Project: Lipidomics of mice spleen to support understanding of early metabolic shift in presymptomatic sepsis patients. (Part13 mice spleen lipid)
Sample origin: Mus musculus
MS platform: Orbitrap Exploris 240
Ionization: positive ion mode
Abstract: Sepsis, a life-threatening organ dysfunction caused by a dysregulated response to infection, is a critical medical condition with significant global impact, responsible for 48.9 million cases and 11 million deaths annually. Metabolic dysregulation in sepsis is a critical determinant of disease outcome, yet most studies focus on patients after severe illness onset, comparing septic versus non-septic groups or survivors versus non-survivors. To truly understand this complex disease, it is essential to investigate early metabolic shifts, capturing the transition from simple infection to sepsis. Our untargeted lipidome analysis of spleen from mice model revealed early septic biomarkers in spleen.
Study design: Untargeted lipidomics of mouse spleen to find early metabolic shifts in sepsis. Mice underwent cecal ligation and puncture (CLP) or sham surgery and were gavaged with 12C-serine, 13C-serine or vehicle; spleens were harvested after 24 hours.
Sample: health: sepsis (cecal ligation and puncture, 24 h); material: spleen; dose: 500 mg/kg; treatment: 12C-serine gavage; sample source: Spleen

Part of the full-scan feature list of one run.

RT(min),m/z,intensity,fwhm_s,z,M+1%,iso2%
3.14,822.564,2.0e5,6,-,-,-
3.15,818.566,1.6e6,3,1,37,-
3.15,741.092,8.2e5,3,-,-,-
3.15,427.290,5.3e5,5,1,40,-
3.15,370.368,5.2e5,4,1,29,-
3.15,517.344,4.8e5,3,-,-,-
3.15,768.651,4.7e5,5,-,-,-
3.15,869.563,3.3e5,3,1,63,-
3.15,984.211,2.6e5,3,-,-,-
3.15,745.489,2.4e5,3,-,-,-
3.15,654.332,2.4e5,6,1,47,-
3.15,765.607,2.2e5,5,1,70,-
3.15,875.520,2.1e5,6,-,-,-
3.15,1127.882,2.0e5,4,-,-,-
3.16,791.548,2.1e6,3,1,40,39
3.16,770.535,1.7e6,4,1,56,22
3.16,397.272,1.6e6,3,1,28,-
3.16,741.582,1.5e6,4,1,49,16
3.16,1121.866,9.5e5,3,1,53,-
3.16,785.599,9.0e5,3,1,52,27
3.16,853.539,7.9e5,5,1,45,24
3.16,371.240,7.6e5,6,1,25,-
3.16,760.647,7.1e5,5,1,51,-
3.16,768.578,6.7e5,3,-,-,-
3.16,376.342,4.2e5,4,-,-,-
3.16,785.548,4.2e5,4,1,46,-
3.16,825.535,4.1e5,4,-,-,-
3.16,763.053,4.1e5,3,-,-,-
3.16,525.311,2.9e5,2,-,-,-
3.16,549.454,2.8e5,3,-,-,-
3.16,805.567,2.7e5,4,-,-,-
3.16,460.259,2.6e5,4,-,-,-
3.16,1149.856,2.6e5,3,-,-,-
3.16,816.576,2.6e5,5,1,55,-
3.16,267.268,2.3e5,4,-,-,-
3.16,461.241,2.3e5,4,-,-,-
3.16,759.651,2.0e5,5,-,-,-
3.17,503.328,5.5e5,4,1,35,-
3.17,762.569,5.5e5,6,-,-,-
3.17,593.442,3.2e5,5,2,47,-
3.17,725.610,2.3e5,5,1,60,-
3.17,707.603,2.0e5,4,-,-,-
3.17,856.570,2.0e5,5,-,-,-
3.18,453.254,4.8e5,6,1,27,-
3.18,690.139,4.7e5,3,1,58,42
3.18,854.488,4.4e5,5,1,58,-
3.18,429.278,3.4e5,7,-,-,-
3.18,814.559,3.2e5,4,1,50,-
3.18,331.248,2.5e5,7,1,36,-
3.18,792.514,2.3e5,5,-,-,-
3.18,610.489,2.2e5,4,-,-,-
3.18,556.442,2.1e5,42,-,-,-
3.18,576.417,2.0e5,3,-,-,-
3.19,512.260,2.2e5,7,-,-,-
3.19,501.227,2.1e5,5,-,-,-
3.20,770.668,1.8e6,3,1,48,14
3.20,798.699,1.8e6,4,1,49,14
3.20,784.686,4.7e5,3,1,55,-
3.20,797.703,3.9e5,3,-,-,-
3.20,769.673,3.5e5,3,-,-,-
3.20,716.401,3.3e5,5,1,49,-
3.20,336.326,2.8e5,3,-,-,-
3.20,443.308,2.7e5,4,-,-,-
3.21,488.301,6.9e5,3,-,-,-
3.21,415.212,5.5e5,3,-,-,-
3.21,772.464,3.9e5,5,1,62,-
3.21,571.429,3.8e5,5,2,58,-
3.21,516.396,2.5e5,3,1,28,-
3.21,783.660,2.3e5,8,-,-,-
3.21,274.274,2.0e5,16,-,-,-
3.23,550.235,1.9e6,3,1,48,28
3.23,429.089,1.3e6,4,1,37,23
3.23,449.115,6.4e5,3,1,18,-
3.23,505.177,6.2e5,3,1,42,34
3.23,526.199,6.1e5,3,1,26,-
3.23,379.282,3.8e5,3,-,-,-
3.23,564.251,3.0e5,4,1,52,-
3.24,403.278,1.2e6,5,1,24,-
3.24,658.202,6.6e5,3,1,57,37
3.24,635.130,3.4e5,3,1,44,54
3.24,549.416,3.4e5,5,2,68,-
3.24,672.220,2.2e5,3,1,65,46
3.24,686.236,2.2e5,3,-,-,-
3.24,566.463,2.0e5,3,-,-,-
3.24,687.237,2.0e5,3,-,-,-
3.26,391.284,6.7e5,4,1,19,-
3.26,464.374,5.5e5,3,1,30,-
3.26,413.266,3.8e5,5,1,30,-
3.26,436.342,3.5e5,5,-,-,-
3.26,632.170,3.3e5,3,1,39,-
3.26,572.436,2.1e5,25,-,-,-
3.26,450.358,2.0e5,3,-,-,-
3.27,582.207,1.1e6,4,1,56,32
3.27,447.099,9.0e5,4,1,39,23
3.27,559.132,6.8e5,4,1,43,33
3.27,575.105,5.7e5,3,-,-,-
3.27,596.223,5.0e5,4,1,49,34
3.27,576.105,3.5e5,3,-,-,-
3.27,425.305,3.5e5,3,1,36,-
3.27,527.403,3.0e5,4,2,47,-
